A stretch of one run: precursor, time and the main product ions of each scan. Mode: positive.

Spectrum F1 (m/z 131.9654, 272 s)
  79.001:9
  80.940:6
  82.926:7
  85.052:6
  86.099:7
  97.010:22
  98.952:12
  99.009:9
  100.938:6
  106.011:7
  110.957:11
  121.967:100
  122.963:11
  123.967:8

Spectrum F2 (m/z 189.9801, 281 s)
  84.045:5
  90.035:6
  98.950:5
  99.078:7
  106.903:24
  108.906:8
  121.966:100
  123.965:37
  131.959:10
  147.084:8
  161.103:8
  170.995:5

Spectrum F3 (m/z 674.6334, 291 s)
  83.085:21
  86.094:30
  123.965:27
  124.999:24
  145.100:30
  184.073:76
  241.192:19
  251.052:19
  283.264:81
  309.280:100
  310.282:46
  311.293:30
  315.228:26
  439.201:39
  671.504:27
  671.641:18
  672.543:20
  674.629:61

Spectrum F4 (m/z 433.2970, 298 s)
  164.987:18
  180.985:19
  194.995:52
  196.976:14
  197.011:93
  198.991:63
  199.993:19
  213.007:100
  214.988:28
  215.989:14
  229.002:45
  230.002:14
  230.985:14
  231.009:14
  232.999:33
  247.012:80
  281.108:15
  433.299:20

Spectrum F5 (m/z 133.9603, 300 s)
  79.054:31
  82.944:12
  92.942:10
  93.043:7
  96.054:7
  100.949:12
  104.045:8
  105.045:32
  105.952:8
  106.064:12
  108.067:9
  110.957:6
  115.963:6
  121.967:9
  123.963:100
  125.945:7
  126.964:12
  133.958:31

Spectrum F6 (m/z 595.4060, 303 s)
  179.000:23
  180.980:21
  182.995:29
  194.997:30
  197.011:91
  198.013:25
  198.990:55
  213.005:96
  214.985:49
  229.003:100
  231.017:33
  232.997:47
  240.982:32
  247.011:64
  281.105:21
  310.311:37
  433.297:91
  434.302:25

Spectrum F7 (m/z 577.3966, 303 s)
  224.990:20
  240.982:100
  241.984:26
  242.996:22
  254.965:26
  254.999:59
  255.997:18
  256.981:40
  257.014:22
  258.995:39
  259.996:20
  266.283:13
  270.992:21
  273.009:18
  274.992:22
  289.005:11
  325.074:16
  411.187:13

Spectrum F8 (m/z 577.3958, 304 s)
  224.988:10
  239.006:12
  240.983:100
  241.982:20
  243.002:26
  254.964:30
  254.999:68
  255.999:10
  256.979:29
  257.016:21
  257.977:10
  258.993:51
  270.993:20
  273.010:11
  274.988:28
  275.992:13
  325.075:13
  339.091:10

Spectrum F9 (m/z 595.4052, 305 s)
  179.000:21
  194.996:34
  197.012:100
  198.990:51
  210.994:19
  213.006:80
  214.987:42
  217.002:25
  229.002:87
  231.013:18
  232.996:44
  240.984:25
  247.012:54
  254.999:19
  281.105:27
  310.311:58
  433.299:65
  434.300:22

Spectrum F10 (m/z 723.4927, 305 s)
  184.073:33
  251.047:22
  327.077:56
  328.084:11
  383.141:57
  384.144:18
  439.204:74
  440.208:18
  495.267:87
  496.267:26
  551.331:39
  552.332:13
  607.391:48
  608.397:14
  663.454:29
  664.461:11
  685.437:100
  686.441:35

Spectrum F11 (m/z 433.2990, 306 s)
  164.988:14
  179.004:17
  180.982:24
  182.996:19
  194.996:22
  197.011:71
  198.994:36
  210.990:29
  213.007:100
  214.009:15
  214.986:42
  217.002:24
  229.002:70
  230.002:20
  231.017:24
  232.997:59
  247.011:78
  433.302:42

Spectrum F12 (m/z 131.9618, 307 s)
  86.093:5
  97.008:5
  98.949:12
  107.954:5
  116.968:5
  121.965:100
  123.965:12
  131.961:20

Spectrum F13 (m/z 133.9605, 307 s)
  79.054:40
  82.940:6
  89.041:8
  91.041:6
  92.906:7
  92.950:7
  95.049:15
  96.045:7
  99.005:13
  100.950:7
  105.045:21
  106.066:34
  116.970:8
  121.965:4
  123.964:100
  124.080:5
  133.963:18

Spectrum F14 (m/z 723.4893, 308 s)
  147.115:10
  184.074:22
  251.046:32
  327.079:78
  328.081:10
  383.140:60
  439.203:67
  440.206:18
  495.266:76
  496.269:29
  551.328:39
  552.329:16
  607.391:42
  608.393:20
  663.453:23
  664.449:9
  685.436:100
  686.436:30

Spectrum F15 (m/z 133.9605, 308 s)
  74.940:6
  79.054:12
  92.945:6
  100.946:10
  105.043:10
  106.068:5
  122.982:6
  123.964:100
  133.962:13

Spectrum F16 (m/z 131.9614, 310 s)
  80.939:16
  86.096:7
  98.950:15
  121.965:100
  131.965:10

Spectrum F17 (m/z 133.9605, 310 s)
  77.038:10
  79.054:42
  82.936:5
  88.024:4
  92.949:11
  100.949:10
  105.045:10
  105.954:4
  115.961:4
  118.966:5
  122.961:5
  123.963:100
  133.962:12

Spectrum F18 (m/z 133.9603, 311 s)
  74.936:20
  79.052:19
  95.055:16
  96.045:8
  104.932:8
  105.044:31
  106.066:27
  110.956:6
  119.057:10
  123.964:100
  133.959:16

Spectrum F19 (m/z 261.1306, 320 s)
  131.086:13
  133.084:12
  142.958:11
  147.104:13
  162.135:9
  163.151:12
  210.853:11
  212.089:10
  233.900:9
  242.052:13
  243.927:4
  253.900:14
  261.131:100

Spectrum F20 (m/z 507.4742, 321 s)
  91.053:9
  95.048:7
  95.087:7
  97.075:7
  100.074:8
  155.144:7
  168.134:10
  236.139:12
  242.287:8
  266.275:11
  280.266:17
  282.283:12
  285.305:10
  504.439:10
  505.276:11
  505.348:13
  505.419:18
  507.477:100

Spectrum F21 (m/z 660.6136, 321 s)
  81.069:5
  85.102:5
  184.073:5
  283.258:6
  297.278:45
  298.285:7
  309.277:6
  310.284:4
  311.295:100
  312.298:17
  327.076:5
  383.139:5
  660.617:5

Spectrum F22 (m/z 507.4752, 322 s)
  81.071:5
  91.059:8
  102.094:4
  119.084:9
  137.001:5
  140.985:5
  161.131:5
  181.003:4
  215.061:5
  231.201:7
  241.058:5
  256.269:6
  280.259:5
  311.240:6
  332.828:5
  494.391:5
  504.462:6
  507.476:100

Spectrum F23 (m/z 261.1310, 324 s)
  107.049:10
  121.047:9
  123.058:13
  133.073:11
  153.059:11
  162.982:7
  177.115:11
  203.070:5
  216.088:9
  217.156:12
  228.890:12
  235.919:12
  261.131:100

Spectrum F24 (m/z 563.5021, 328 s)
  89.061:12
  95.084:8
  151.097:11
  190.165:7
  205.003:7
  282.279:16
  283.289:6
  299.307:8
  309.329:8
  310.312:22
  311.322:7
  327.338:7
  423.311:7
  560.392:6
  560.527:15
  561.311:8
  561.503:8
  563.499:100

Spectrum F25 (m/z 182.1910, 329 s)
  79.057:9
  83.088:22
  100.114:10
  101.115:10
  124.995:13
  132.955:12
  140.086:8
  141.063:6
  182.188:100

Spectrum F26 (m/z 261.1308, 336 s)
  81.067:10
  92.946:6
  95.014:9
  110.033:8
  116.969:10
  136.079:5
  154.964:6
  162.130:11
  192.872:9
  195.003:12
  201.063:5
  210.882:7
  228.890:7
  232.137:6
  238.889:11
  241.164:7
  247.027:9
  261.129:100

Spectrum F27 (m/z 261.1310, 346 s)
  92.949:8
  119.081:6
  120.079:7
  133.974:9
  177.114:8
  182.157:8
  185.096:7
  202.137:11
  202.160:7
  211.893:8
  228.895:13
  251.919:10
  254.998:9
  261.129:100

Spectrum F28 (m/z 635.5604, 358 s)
  81.070:7
  86.095:10
  87.047:6
  96.084:8
  151.089:6
  155.021:10
  155.094:6
  184.073:9
  264.269:12
  265.275:8
  266.282:8
  269.311:6
  283.258:9
  289.225:7
  311.317:6
  313.299:7
  633.551:7
  635.556:100

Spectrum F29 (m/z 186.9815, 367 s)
  77.943:16
  87.941:11
  92.946:12
  96.954:14
  104.951:14
  116.973:16
  117.975:10
  118.966:100
  119.004:12
  119.974:10
  120.963:15
  121.971:10
  122.959:10
  144.958:10
  145.955:10
  150.959:16
  163.990:11
  173.099:10

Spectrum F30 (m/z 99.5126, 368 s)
  86.001:22
  87.005:22
  88.002:20
  90.948:22
  92.945:7
  96.011:61
  97.009:100
  98.007:19

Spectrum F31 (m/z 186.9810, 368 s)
  95.954:9
  100.970:5
  104.951:6
  113.961:5
  116.949:5
  116.971:14
  117.975:14
  118.968:100
  119.976:43
  120.980:7
  121.976:5
  128.016:5
  128.961:8
  134.976:5
  136.979:8
  142.964:5
  150.957:5
  177.128:5

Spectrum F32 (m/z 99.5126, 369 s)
  74.938:17
  75.942:6
  84.005:6
  86.019:6
  87.004:49
  88.003:35
  89.949:5
  90.948:25
  92.948:25
  93.005:10
  95.006:7
  96.010:58
  97.010:100
  97.055:6
  97.127:9
  98.008:19

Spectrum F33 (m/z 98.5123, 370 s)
  74.938:6
  74.999:6
  77.998:5
  84.002:32
  87.004:58
  88.951:5
  89.951:8
  89.963:9
  90.948:60
  91.908:6
  92.953:5
  93.008:20
  95.011:10
  96.009:100
  97.009:39

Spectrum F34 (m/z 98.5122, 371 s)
  84.004:19
  86.006:7
  87.004:94
  90.948:37
  93.009:6
  95.010:5
  96.010:100
  96.072:4
  97.010:20

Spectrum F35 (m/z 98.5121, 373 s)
  84.000:9
  87.004:83
  88.953:6
  90.947:46
  93.009:11
  96.010:100
  97.010:7

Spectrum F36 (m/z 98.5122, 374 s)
  74.997:5
  77.998:9
  86.008:7
  87.004:97
  88.952:7
  90.947:48
  91.953:4
  92.950:5
  95.010:5
  96.010:100
  97.009:8

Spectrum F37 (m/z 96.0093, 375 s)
  84.926:100
  87.002:20
  88.952:41

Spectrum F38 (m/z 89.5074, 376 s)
  81.935:5
  84.002:30
  85.003:8
  85.080:11
  86.006:19
  87.005:100

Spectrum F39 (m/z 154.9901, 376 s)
  85.077:8
  90.948:100
  97.975:6
  100.946:7
  108.957:34
  113.962:45
  115.941:5
  116.973:8
  118.937:7
  125.962:5
  131.977:7
  132.964:9
  140.950:6
  141.970:12
  146.980:6
  147.961:10
  148.939:7
  148.975:6

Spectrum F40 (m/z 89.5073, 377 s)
  77.001:7
  77.999:6
  78.997:7
  81.938:5
  82.997:8
  85.006:9
  86.007:6
  87.005:100

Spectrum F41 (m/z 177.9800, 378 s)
  84.959:30
  90.948:17
  91.054:100
  97.967:15
  105.964:14
  107.068:16
  113.963:35
  115.978:32
  116.950:11
  119.052:25
  122.958:14
  128.950:14
  136.948:11
  140.949:15
  142.978:16
  149.082:16
  153.954:15
  160.062:24

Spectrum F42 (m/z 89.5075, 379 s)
  78.001:11
  84.997:7
  86.983:6
  87.004:100

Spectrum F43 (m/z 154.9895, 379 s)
  74.938:7
  84.925:8
  90.948:100
  97.966:11
  99.926:8
  100.095:10
  100.941:13
  102.949:12
  103.944:8
  108.953:18
  112.908:7
  113.964:15
  115.944:8
  116.971:10
  128.964:8
  130.932:12
  131.973:16
  153.139:8

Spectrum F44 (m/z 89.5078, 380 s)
  76.931:7
  79.003:13
  84.002:28
  85.001:9
  86.007:8
  86.971:14
  87.004:100

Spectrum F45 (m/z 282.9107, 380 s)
  89.866:11
  90.947:100
  100.943:17
  108.959:27
  131.974:34
  190.873:50
  191.877:14
  198.898:14
  206.886:11
  208.883:52
  218.868:17
  226.895:86
  231.894:13
  231.924:14
  236.880:56
  241.885:19
  249.912:25
  254.890:15

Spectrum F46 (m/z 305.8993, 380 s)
  90.947:21
  113.870:50
  163.886:31
  165.055:18
  177.864:32
  179.883:26
  180.887:43
  181.895:34
  195.873:46
  195.896:26
  198.902:25
  200.897:17
  208.882:38
  213.885:35
  215.903:35
  222.857:21
  226.894:30
  253.880:100

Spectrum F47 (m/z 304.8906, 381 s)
  128.875:35
  161.887:26
  163.888:43
  177.862:29
  179.884:25
  180.887:41
  189.886:24
  195.873:49
  197.894:32
  198.897:41
  208.892:44
  211.889:25
  213.884:42
  215.903:100
  226.850:24
  226.894:50
  231.903:42
  253.877:64

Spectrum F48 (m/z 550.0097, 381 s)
  84.044:14
  90.948:20
  95.009:34
  110.956:15
  115.959:48
  131.973:18
  133.969:100
  151.981:34
  166.015:16
  202.964:22
  246.919:15
  247.932:52
  277.969:14
  341.015:14
  342.918:15
  365.271:14
  517.982:14
  526.986:25

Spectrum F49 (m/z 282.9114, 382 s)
  90.947:100
  108.958:18
  113.964:29
  131.973:15
  171.016:12
  188.854:16
  190.876:57
  191.899:12
  203.880:16
  208.885:78
  219.895:14
  224.903:14
  226.897:62
  231.903:41
  236.880:60
  249.911:28
  257.889:12
  260.898:12

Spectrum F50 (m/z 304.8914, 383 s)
  90.947:48
  108.953:19
  116.968:19
  161.888:38
  163.885:34
  195.875:35
  196.901:40
  197.894:38
  198.898:52
  208.887:39
  213.883:42
  215.902:52
  226.892:100
  233.915:22
  253.879:55
  281.118:19
  283.873:20
  303.145:29

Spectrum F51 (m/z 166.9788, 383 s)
  82.065:9
  84.959:100
  85.948:9
  102.972:19
  103.955:8
  108.957:18
  113.960:9
  119.950:26
  120.982:9
  124.084:16
  125.962:12
  131.974:9
  142.963:21
  144.964:11
  157.993:9
  159.973:13
  160.974:11
  162.967:10

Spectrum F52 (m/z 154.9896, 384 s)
  74.937:12
  89.940:8
  90.948:100
  94.895:10
  96.082:12
  100.943:9
  108.958:31
  111.090:13
  112.954:6
  113.964:17
  120.966:12
  131.975:33
  133.949:7
  148.946:7
  148.976:31
  149.025:10
  150.968:11

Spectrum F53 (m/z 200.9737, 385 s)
  89.941:31
  90.948:100
  107.950:29
  108.958:92
  113.964:25
  114.971:53
  116.975:34
  125.961:26
  128.952:30
  132.957:36
  133.973:18
  133.992:12
  135.946:16
  136.951:26
  146.964:21
  148.975:16
  155.973:39
  177.953:18

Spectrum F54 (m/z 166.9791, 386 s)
  81.044:11
  83.058:5
  84.960:100
  98.951:5
  101.939:6
  102.971:20
  110.071:5
  112.954:5
  119.952:13
  120.961:6
  122.967:6
  126.934:7
  126.963:7
  142.968:11
  144.953:8
  145.986:9
  147.027:6
  147.981:8

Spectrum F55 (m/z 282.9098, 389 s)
  90.946:100
  96.058:12
  106.962:13
  126.989:12
  136.957:13
  190.869:20
  190.894:15
  200.876:13
  200.999:13
  207.899:19
  208.886:52
  226.894:63
  227.901:16
  231.901:22
  236.880:41
  241.881:13
  254.898:12
  272.988:12

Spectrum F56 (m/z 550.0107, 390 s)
  74.934:24
  90.947:20
  95.010:23
  113.962:20
  115.960:55
  131.973:30
  133.972:100
  175.989:15
  212.921:17
  247.934:27
  254.966:15
  258.896:15
  268.917:16
  274.805:15
  299.927:20
  321.929:36
  388.773:15
  526.993:25

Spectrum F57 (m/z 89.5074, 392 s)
  84.007:26
  86.005:13
  87.004:100

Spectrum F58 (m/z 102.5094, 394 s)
  74.940:59
  79.020:33
  86.024:29
  88.021:100
  97.028:57
  99.008:48

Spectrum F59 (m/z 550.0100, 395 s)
  74.931:32
  90.947:64
  95.010:32
  100.943:24
  115.961:93
  121.960:26
  133.970:100
  151.981:80
  175.990:18
  232.914:25
  245.942:21
  247.929:44
  248.912:20
  266.921:22
  321.928:34
  339.938:24
  340.926:30
  526.990:52

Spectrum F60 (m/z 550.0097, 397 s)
  90.948:61
  95.011:83
  108.026:35
  108.959:31
  115.959:83
  117.958:41
  131.974:34
  133.970:82
  151.980:100
  153.984:54
  175.990:35
  213.211:67
  245.929:31
  247.929:83
  248.907:41
  297.947:32
  321.930:33
  526.991:68

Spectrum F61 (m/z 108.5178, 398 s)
  85.958:18
  86.007:30
  87.005:100
  88.005:16
  93.009:18
  95.014:24
  95.995:14
  96.009:50
  97.951:23
  99.952:20
  106.965:16

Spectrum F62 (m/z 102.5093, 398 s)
  88.023:100
  98.972:24
  99.004:29

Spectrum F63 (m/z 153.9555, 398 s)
  86.946:29
  90.905:29
  90.948:100
  98.899:35
  102.946:35
  107.955:27
  108.957:49
  112.957:58
  113.962:28
  116.969:27
  118.942:25
  119.952:59
  125.109:42
  129.969:28
  130.969:35
  137.970:56
  143.975:41
  148.979:43

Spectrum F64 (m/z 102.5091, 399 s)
  88.024:100
  92.985:81
  97.007:94
  97.028:83

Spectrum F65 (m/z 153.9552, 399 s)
  84.956:12
  88.950:20
  88.990:11
  90.947:100
  100.946:14
  103.955:15
  108.959:24
  109.959:14
  112.954:14
  113.967:9
  114.095:25
  117.929:7
  120.947:20
  125.958:24
  130.967:30
  131.971:6
  136.896:16
  149.986:15

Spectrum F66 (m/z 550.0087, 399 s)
  90.947:58
  95.010:27
  108.960:26
  115.961:95
  131.973:34
  133.970:100
  232.921:19
  237.735:16
  246.923:16
  247.932:48
  265.939:21
  299.924:19
  319.932:30
  320.915:16
  321.927:36
  438.747:16
  454.961:18
  526.995:32

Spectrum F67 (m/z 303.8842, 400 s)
  90.947:55
  128.872:20
  143.858:26
  178.891:20
  180.890:84
  181.895:34
  188.873:25
  195.872:30
  198.898:62
  208.883:45
  209.893:36
  213.887:43
  215.901:100
  216.906:24
  226.892:77
  244.905:23
  251.888:26
  253.880:43

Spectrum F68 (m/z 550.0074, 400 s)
  90.947:38
  95.010:25
  108.956:19
  115.958:43
  125.991:13
  133.971:100
  149.947:13
  151.980:34
  232.923:14
  245.935:38
  247.933:61
  248.912:18
  250.910:19
  265.936:13
  320.919:15
  321.924:15
  526.992:29
  545.958:17

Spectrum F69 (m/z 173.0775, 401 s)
  84.962:19
  89.940:61
  90.901:46
  90.945:30
  104.008:22
  105.046:19
  107.951:100
  108.957:36
  114.971:21
  122.023:47
  125.963:60
  128.957:20
  131.970:20
  132.002:36
  133.970:20
  148.977:81
  150.015:28
  150.975:27

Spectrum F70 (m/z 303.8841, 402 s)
  90.950:28
  146.906:23
  177.868:39
  180.889:54
  182.901:28
  189.874:22
  190.874:47
  195.874:32
  197.889:20
  198.899:60
  200.872:19
  206.897:19
  208.882:26
  213.888:34
  215.902:68
  226.892:100
  227.897:24
  253.880:33

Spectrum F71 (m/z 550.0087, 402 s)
  74.935:42
  90.949:30
  92.945:21
  95.011:22
  95.089:21
  108.957:34
  115.958:54
  133.969:100
  151.979:42
  175.992:22
  245.936:24
  246.920:35
  247.932:60
  320.918:26
  433.950:25
  453.963:34
  526.998:74
  538.495:24

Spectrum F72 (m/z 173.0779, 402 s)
  89.939:66
  90.905:100
  90.947:60
  99.941:20
  102.947:26
  107.950:72
  108.961:25
  116.969:21
  120.980:21
  122.018:61
  125.960:100
  130.965:38
  131.928:34
  131.975:21
  148.976:71
  149.939:25
  149.978:21
  150.014:38

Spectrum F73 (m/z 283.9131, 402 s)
  84.959:24
  95.084:14
  108.959:26
  113.964:15
  121.961:18
  148.978:25
  180.890:18
  187.915:15
  198.901:21
  208.888:67
  218.869:35
  226.895:67
  231.898:100
  241.886:26
  246.232:15
  250.892:19
  259.894:18
  265.786:15

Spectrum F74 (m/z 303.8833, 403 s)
  163.884:38
  164.894:23
  173.870:22
  180.887:100
  190.874:26
  191.876:20
  194.867:27
  195.875:26
  196.901:25
  197.890:49
  198.898:30
  208.883:26
  213.889:37
  214.888:32
  215.901:89
  216.909:23
  226.895:68
  253.876:26

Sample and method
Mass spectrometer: maXis
Study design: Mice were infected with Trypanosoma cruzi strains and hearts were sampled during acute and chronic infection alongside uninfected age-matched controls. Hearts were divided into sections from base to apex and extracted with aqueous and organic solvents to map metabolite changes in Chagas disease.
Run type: blank
Dataset: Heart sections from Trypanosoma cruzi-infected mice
